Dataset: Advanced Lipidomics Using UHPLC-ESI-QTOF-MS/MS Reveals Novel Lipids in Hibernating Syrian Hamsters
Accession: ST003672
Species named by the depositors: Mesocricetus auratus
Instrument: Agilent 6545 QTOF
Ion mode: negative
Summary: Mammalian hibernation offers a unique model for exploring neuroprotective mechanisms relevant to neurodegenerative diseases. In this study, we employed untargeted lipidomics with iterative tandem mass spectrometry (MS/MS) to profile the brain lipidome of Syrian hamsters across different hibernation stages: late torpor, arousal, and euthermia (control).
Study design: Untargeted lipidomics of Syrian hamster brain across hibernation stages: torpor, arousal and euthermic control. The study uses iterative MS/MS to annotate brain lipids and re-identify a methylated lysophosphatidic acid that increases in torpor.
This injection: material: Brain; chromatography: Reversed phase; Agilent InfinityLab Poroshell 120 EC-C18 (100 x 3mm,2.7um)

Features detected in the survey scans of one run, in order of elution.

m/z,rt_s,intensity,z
863.512,226,6.6e2,1
433.331,226,1.2e3,-
223.020,227,6.7e2,-
604.401,227,6.3e2,-
491.337,228,3.9e3,1
253.083,228,7.8e2,-
405.310,228,6.9e2,-
239.066,228,6.2e2,-
102.965,229,6.3e2,-
363.291,229,5.9e2,-
402.322,230,1.3e3,-
431.315,230,9.7e2,-
282.278,230,6.3e2,-
815.472,230,7.9e2,-
512.323,230,7.4e2,-
509.348,231,2.5e3,-
449.326,231,7.8e2,-
721.487,231,6.6e2,-
644.394,231,2.0e3,1
121.029,231,7.3e2,-
485.303,231,9.8e2,-
477.358,232,2.3e3,1
643.404,232,9.3e2,-
529.388,232,8.9e2,-
510.351,232,8.2e2,-
172.998,232,6.5e2,-
124.967,232,6.4e2,-
468.282,232,1.6e3,-
416.323,232,1.1e3,-
513.378,232,8.8e2,1
333.279,232,1.5e3,1
601.369,232,5.8e2,-
415.320,233,3.3e3,-
413.305,233,1.7e3,-
578.349,233,7.5e2,1
455.336,233,6.3e2,-
519.287,233,6.1e2,-
628.320,233,6.0e2,-
515.351,233,1.1e3,1
546.317,233,1.0e3,1
